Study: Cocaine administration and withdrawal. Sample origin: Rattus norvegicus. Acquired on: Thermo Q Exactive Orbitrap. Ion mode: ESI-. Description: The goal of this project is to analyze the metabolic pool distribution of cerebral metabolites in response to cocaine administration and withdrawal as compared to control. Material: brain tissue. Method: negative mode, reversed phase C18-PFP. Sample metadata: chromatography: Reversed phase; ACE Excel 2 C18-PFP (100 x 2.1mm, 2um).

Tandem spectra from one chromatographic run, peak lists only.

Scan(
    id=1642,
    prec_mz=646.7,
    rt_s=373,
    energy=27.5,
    peaks={263.3: 190, 364.3: 311, 365.5: 591, 366.4: 278, 390.4: 999, 391.4: 433, 392.6: 258, 406.5: 166, 614.7: 274, 615.6: 400, 616.7: 994, 617.8: 330, 627.6: 568, 628.6: 324}
)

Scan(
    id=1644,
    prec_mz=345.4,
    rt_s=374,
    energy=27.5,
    peaks={313.3: 999, 314.4: 227, 331.3: 56}
)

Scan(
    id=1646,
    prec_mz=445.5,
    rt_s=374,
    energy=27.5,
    peaks={191.0: 99, 295.3: 50, 313.3: 999, 314.3: 199, 331.2: 37, 415.4: 331, 416.4: 91, 427.5: 114, 428.4: 40}
)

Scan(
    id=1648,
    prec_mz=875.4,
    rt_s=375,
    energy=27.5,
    peaks={726.1: 228, 726.8: 999, 727.6: 795, 741.7: 608, 742.7: 284, 743.8: 128, 752.8: 199, 753.6: 914, 754.5: 234, 797.4: 154, 798.7: 42, 811.9: 152, 812.6: 422, 813.5: 54}
)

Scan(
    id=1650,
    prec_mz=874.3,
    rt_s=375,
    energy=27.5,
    peaks={712.6: 33, 724.8: 164, 725.8: 999, 726.6: 941, 741.7: 577, 742.7: 274, 751.6: 107, 752.7: 171, 753.5: 77, 796.7: 39, 810.7: 51, 811.6: 59, 812.7: 35}
)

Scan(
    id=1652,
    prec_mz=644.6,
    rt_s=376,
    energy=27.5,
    peaks={261.2: 183, 347.4: 115, 364.5: 310, 365.4: 562, 366.4: 112, 390.4: 999, 391.5: 254, 406.4: 228, 596.6: 100, 612.6: 289, 613.9: 230, 614.7: 762, 615.7: 318, 627.5: 653}
)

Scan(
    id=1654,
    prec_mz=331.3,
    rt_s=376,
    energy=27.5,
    peaks={313.2: 999, 314.3: 234, 331.3: 43}
)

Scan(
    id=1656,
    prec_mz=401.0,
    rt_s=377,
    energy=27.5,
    peaks={295.0: 838, 296.0: 33, 400.9: 999}
)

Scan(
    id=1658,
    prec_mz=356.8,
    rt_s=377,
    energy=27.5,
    peaks={189.1: 32, 294.8: 999, 311.1: 189, 312.0: 170, 312.7: 775}
)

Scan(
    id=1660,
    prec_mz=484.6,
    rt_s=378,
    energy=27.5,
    peaks={378.9: 54, 400.8: 48, 428.8: 31, 440.9: 999, 458.9: 103}
)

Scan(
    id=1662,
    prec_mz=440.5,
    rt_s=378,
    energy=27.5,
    peaks={334.9: 40, 378.6: 83, 394.9: 47, 396.5: 37, 401.1: 999, 419.0: 46}
)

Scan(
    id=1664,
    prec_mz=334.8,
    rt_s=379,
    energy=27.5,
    peaks={294.9: 999, 296.0: 38}
)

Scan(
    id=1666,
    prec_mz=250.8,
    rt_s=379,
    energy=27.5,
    peaks={137.0: 48, 178.0: 31, 179.0: 59, 183.1: 33, 189.0: 377, 204.8: 40, 206.1: 385, 206.8: 999, 216.2: 52, 219.1: 51, 220.2: 71, 232.1: 32, 233.0: 101, 235.1: 71}
)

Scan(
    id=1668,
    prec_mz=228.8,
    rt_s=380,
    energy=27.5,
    peaks={184.2: 87, 184.8: 244, 188.9: 999}
)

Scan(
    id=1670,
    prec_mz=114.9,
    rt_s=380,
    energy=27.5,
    peaks={70.8: 109, 96.8: 13, 114.9: 999}
)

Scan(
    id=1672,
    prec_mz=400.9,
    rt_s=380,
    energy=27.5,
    peaks={294.9: 970, 295.9: 68, 356.9: 35, 378.0: 126, 382.8: 30, 386.9: 38, 400.9: 999}
)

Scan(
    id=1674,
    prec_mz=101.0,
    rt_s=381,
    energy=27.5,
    peaks={57.0: 146, 101.0: 999}
)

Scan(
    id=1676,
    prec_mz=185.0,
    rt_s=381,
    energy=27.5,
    peaks={69.0: 44, 89.0: 199, 96.8: 133, 110.1: 53, 111.2: 49, 115.1: 278, 123.0: 106, 127.0: 47, 136.9: 78, 139.2: 88, 140.7: 999, 155.2: 57, 167.0: 640, 185.1: 397}
)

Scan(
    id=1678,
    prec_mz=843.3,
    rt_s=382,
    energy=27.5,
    peaks={725.1: 173, 726.7: 283, 779.5: 361, 786.1: 168, 798.9: 131, 799.6: 456, 802.8: 411, 803.4: 325, 805.2: 185, 811.6: 999, 823.6: 171, 824.4: 654, 825.1: 632, 826.2: 254}
)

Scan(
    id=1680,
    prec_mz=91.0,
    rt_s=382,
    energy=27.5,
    peaks={59.0: 28, 71.0: 36, 88.8: 14, 91.0: 999}
)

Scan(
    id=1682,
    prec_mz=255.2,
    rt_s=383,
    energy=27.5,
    peaks={210.9: 56, 236.9: 999, 238.0: 50, 255.1: 157}
)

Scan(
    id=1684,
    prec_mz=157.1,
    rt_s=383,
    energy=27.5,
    peaks={58.9: 6, 85.1: 7, 95.1: 12, 99.0: 10, 111.0: 15, 111.9: 9, 113.0: 51, 124.9: 7, 128.9: 5, 138.1: 6, 139.1: 61, 157.0: 999}
)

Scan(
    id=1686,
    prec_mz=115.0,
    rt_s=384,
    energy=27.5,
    peaks={70.9: 35, 87.1: 7, 97.0: 16, 114.9: 999}
)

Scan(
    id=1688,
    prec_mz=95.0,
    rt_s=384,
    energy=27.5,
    peaks={94.9: 999}
)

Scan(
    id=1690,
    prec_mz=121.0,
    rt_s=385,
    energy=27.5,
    peaks={76.9: 30, 92.9: 7, 120.9: 999}
)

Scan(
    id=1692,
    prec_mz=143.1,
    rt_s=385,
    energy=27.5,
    peaks={81.0: 11, 87.0: 16, 97.9: 6, 99.0: 60, 100.1: 7, 113.0: 6, 115.1: 13, 125.0: 46, 143.0: 999}
)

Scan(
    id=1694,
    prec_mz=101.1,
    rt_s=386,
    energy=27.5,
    peaks={56.9: 55, 100.9: 999}
)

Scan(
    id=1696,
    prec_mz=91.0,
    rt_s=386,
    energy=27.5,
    peaks={59.0: 39, 70.8: 73, 89.0: 24, 91.0: 999}
)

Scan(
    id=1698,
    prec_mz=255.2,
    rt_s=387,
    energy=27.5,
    peaks={236.9: 999, 237.9: 31, 246.1: 30, 255.0: 89}
)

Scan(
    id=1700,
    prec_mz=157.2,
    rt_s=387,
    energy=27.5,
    peaks={112.3: 16, 113.0: 75, 115.1: 6, 125.0: 8, 129.0: 18, 138.0: 6, 139.0: 51, 140.0: 6, 157.1: 999}
)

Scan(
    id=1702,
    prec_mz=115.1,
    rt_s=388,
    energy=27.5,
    peaks={71.0: 17, 97.0: 22, 114.9: 999}
)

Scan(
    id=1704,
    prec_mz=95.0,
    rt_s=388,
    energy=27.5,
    peaks={94.9: 999}
)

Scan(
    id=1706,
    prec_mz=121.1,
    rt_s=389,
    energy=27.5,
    peaks={77.0: 55, 120.9: 999}
)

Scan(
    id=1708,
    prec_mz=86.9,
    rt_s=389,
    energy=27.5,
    peaks={87.0: 999}
)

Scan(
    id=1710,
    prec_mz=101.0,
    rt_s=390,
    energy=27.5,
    peaks={57.0: 29, 101.0: 999}
)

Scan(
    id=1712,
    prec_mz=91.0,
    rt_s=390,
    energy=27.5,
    peaks={59.0: 8, 71.0: 47, 88.9: 13, 90.9: 999}
)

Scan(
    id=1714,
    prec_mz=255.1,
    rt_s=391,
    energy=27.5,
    peaks={235.9: 95, 236.9: 999, 238.0: 75, 245.9: 95, 255.1: 261}
)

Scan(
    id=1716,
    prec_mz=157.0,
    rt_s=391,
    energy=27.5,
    peaks={111.0: 15, 112.1: 10, 113.1: 52, 125.1: 10, 128.3: 21, 139.0: 91, 157.1: 999}
)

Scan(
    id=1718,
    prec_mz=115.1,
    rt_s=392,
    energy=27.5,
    peaks={71.0: 15, 86.9: 9, 97.0: 11, 114.9: 999}
)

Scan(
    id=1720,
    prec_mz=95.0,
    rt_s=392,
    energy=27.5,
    peaks={94.9: 999}
)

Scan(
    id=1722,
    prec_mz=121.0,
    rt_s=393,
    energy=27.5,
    peaks={77.0: 46, 92.8: 11, 121.0: 999}
)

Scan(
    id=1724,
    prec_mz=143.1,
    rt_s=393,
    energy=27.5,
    peaks={75.1: 7, 98.3: 17, 99.0: 32, 99.9: 11, 111.0: 14, 124.0: 17, 125.0: 41, 143.0: 999}
)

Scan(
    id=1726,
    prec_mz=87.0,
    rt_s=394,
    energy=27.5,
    peaks={86.9: 999}
)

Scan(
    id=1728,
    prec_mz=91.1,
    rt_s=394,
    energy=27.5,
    peaks={59.0: 42, 70.9: 54, 89.0: 26, 91.0: 999}
)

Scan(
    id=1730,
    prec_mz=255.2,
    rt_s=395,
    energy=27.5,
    peaks={165.1: 31, 211.2: 47, 235.9: 80, 237.0: 999, 238.0: 81, 245.5: 79, 247.0: 95, 254.8: 314}
)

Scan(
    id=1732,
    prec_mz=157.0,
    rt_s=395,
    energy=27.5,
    peaks={59.0: 5, 72.9: 7, 79.0: 6, 99.1: 9, 100.8: 16, 111.1: 10, 113.0: 47, 126.9: 6, 129.0: 8, 138.9: 50, 157.1: 999}
)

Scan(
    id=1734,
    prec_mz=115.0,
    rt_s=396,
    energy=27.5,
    peaks={71.0: 9, 96.9: 9, 115.1: 999}
)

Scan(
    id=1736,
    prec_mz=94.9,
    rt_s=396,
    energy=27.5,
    peaks={94.9: 999}
)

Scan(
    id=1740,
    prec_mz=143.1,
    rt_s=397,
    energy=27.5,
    peaks={97.0: 6, 99.0: 45, 100.1: 10, 112.9: 7, 125.1: 24, 143.0: 999}
)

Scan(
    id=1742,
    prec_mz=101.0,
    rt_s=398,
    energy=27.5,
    peaks={57.0: 41, 101.0: 999}
)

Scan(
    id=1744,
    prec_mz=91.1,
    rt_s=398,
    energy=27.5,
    peaks={59.0: 35, 71.0: 51, 88.9: 33, 90.9: 999}
)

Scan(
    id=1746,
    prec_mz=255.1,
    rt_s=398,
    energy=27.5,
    peaks={211.1: 80, 236.4: 460, 237.0: 999, 237.8: 50, 245.0: 84, 245.8: 86, 246.8: 32, 255.1: 163}
)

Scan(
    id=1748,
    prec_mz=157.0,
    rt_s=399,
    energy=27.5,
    peaks={98.9: 11, 101.1: 6, 111.2: 20, 112.9: 70, 128.1: 5, 129.1: 8, 139.0: 50, 140.1: 6, 157.1: 999}
)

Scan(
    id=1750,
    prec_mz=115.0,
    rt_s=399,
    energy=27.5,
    peaks={70.9: 6, 97.0: 14, 114.9: 999}
)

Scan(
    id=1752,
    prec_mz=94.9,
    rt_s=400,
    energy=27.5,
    peaks={94.1: 82, 94.8: 999}
)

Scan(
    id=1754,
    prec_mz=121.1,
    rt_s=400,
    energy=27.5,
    peaks={76.8: 19, 120.9: 999}
)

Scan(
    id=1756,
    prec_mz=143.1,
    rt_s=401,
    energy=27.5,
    peaks={98.9: 55, 115.0: 6, 125.0: 53, 141.1: 7, 143.0: 999}
)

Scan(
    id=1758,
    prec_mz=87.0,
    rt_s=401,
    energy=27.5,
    peaks={86.0: 32, 86.9: 999}
)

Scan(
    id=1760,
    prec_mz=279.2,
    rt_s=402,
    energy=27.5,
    peaks={109.3: 73, 206.0: 126, 207.3: 132, 234.4: 880, 235.2: 946, 247.1: 103, 257.0: 531, 258.0: 293, 260.3: 402, 261.0: 862, 266.9: 70, 269.6: 393, 270.7: 999, 279.1: 400}
)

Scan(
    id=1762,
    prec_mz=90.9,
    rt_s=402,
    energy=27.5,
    peaks={58.9: 26, 71.0: 50, 88.9: 27, 90.9: 999}
)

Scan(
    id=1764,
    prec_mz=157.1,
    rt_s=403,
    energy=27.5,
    peaks={59.0: 7, 70.9: 12, 86.9: 5, 98.0: 18, 111.9: 5, 112.9: 101, 129.1: 9, 137.9: 6, 139.1: 90, 140.0: 9, 157.0: 999}
)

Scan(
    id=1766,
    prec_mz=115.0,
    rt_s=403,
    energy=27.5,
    peaks={71.0: 6, 97.0: 14, 115.0: 999}
)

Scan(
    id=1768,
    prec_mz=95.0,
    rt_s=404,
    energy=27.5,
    peaks={64.9: 1, 77.0: 1, 94.8: 999}
)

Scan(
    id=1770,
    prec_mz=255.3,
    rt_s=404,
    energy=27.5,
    peaks={211.1: 116, 236.2: 247, 236.9: 999, 237.7: 140, 245.7: 170, 246.8: 53, 255.2: 435}
)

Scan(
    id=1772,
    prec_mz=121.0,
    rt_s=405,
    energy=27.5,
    peaks={77.0: 23, 121.0: 999}
)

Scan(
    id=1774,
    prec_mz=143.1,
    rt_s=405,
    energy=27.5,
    peaks={85.0: 5, 96.9: 10, 99.0: 47, 100.0: 6, 111.9: 14, 114.9: 12, 125.0: 35, 126.1: 6, 143.0: 999}
)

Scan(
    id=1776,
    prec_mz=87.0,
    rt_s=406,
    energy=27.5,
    peaks={86.9: 999}
)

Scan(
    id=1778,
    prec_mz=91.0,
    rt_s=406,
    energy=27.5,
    peaks={59.0: 22, 71.0: 52, 88.6: 11, 90.9: 999}
)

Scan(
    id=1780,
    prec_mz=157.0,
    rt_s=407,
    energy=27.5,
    peaks={59.1: 6, 101.0: 5, 112.1: 18, 112.9: 77, 139.0: 38, 157.0: 999}
)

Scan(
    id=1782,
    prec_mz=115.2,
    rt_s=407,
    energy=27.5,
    peaks={71.1: 12, 96.9: 7, 114.9: 999}
)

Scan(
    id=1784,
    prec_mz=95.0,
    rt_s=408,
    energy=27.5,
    peaks={94.2: 65, 95.0: 999}
)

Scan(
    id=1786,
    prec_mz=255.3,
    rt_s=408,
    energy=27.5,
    peaks={207.5: 32, 211.0: 81, 233.0: 33, 235.7: 133, 236.9: 999, 238.1: 98, 245.9: 34, 246.9: 80, 255.2: 210}
)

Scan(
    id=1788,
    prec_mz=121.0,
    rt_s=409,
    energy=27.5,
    peaks={77.0: 32, 93.0: 5, 121.0: 999}
)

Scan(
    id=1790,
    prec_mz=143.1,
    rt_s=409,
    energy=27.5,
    peaks={81.0: 8, 99.0: 40, 115.0: 6, 123.9: 5, 125.0: 48, 143.1: 999}
)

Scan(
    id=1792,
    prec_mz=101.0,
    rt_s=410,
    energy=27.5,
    peaks={57.0: 18, 101.1: 999}
)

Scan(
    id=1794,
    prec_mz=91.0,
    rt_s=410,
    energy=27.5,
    peaks={59.0: 27, 70.9: 57, 88.9: 41, 91.1: 999}
)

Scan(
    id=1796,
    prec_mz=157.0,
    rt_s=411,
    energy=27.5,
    peaks={94.9: 5, 99.1: 5, 101.0: 7, 110.8: 10, 112.9: 63, 128.0: 7, 139.0: 37, 157.0: 999}
)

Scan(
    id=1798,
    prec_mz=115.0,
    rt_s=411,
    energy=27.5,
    peaks={70.9: 15, 115.0: 999}
)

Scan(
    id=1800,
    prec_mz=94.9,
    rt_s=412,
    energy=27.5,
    peaks={93.9: 38, 94.9: 999}
)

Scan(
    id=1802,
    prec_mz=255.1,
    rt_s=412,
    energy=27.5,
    peaks={192.1: 45, 195.0: 35, 196.9: 47, 211.2: 31, 236.3: 322, 237.0: 999, 237.9: 51, 245.9: 229, 255.1: 362}
)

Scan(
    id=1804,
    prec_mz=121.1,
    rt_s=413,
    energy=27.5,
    peaks={77.0: 24, 120.9: 999}
)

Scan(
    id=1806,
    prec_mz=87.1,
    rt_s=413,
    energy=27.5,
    peaks={86.0: 28, 86.9: 999}
)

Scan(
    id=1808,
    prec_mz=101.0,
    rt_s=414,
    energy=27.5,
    peaks={57.0: 7, 72.9: 7, 101.0: 999}
)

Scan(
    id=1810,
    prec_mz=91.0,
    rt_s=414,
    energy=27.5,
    peaks={58.9: 33, 71.0: 59, 88.9: 23, 91.0: 999}
)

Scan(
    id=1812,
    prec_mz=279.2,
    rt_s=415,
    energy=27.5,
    peaks={179.0: 228, 188.2: 41, 222.8: 71, 233.8: 369, 234.7: 683, 248.4: 74, 257.2: 186, 258.1: 105, 260.8: 999, 261.5: 173, 262.1: 635, 269.8: 817, 270.8: 202, 279.2: 150}
)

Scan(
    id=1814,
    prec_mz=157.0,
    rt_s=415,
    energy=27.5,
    peaks={84.1: 11, 98.9: 8, 112.0: 12, 113.1: 63, 139.0: 54, 157.1: 999}
)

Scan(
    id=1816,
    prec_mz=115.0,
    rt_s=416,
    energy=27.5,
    peaks={70.8: 21, 97.0: 11, 115.0: 999}
)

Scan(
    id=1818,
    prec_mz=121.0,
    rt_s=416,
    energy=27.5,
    peaks={76.9: 32, 92.9: 10, 102.9: 8, 120.9: 999}
)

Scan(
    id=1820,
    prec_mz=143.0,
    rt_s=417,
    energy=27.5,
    peaks={82.9: 11, 87.0: 8, 99.0: 29, 113.9: 5, 124.1: 7, 124.9: 22, 143.0: 999}
)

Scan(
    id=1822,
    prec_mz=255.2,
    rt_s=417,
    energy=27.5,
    peaks={197.1: 31, 211.1: 160, 231.3: 45, 236.3: 128, 236.9: 999, 244.8: 49, 245.9: 70, 246.9: 94, 255.3: 231}
)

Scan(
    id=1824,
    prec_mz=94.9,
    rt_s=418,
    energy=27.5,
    peaks={94.3: 148, 95.0: 999}
)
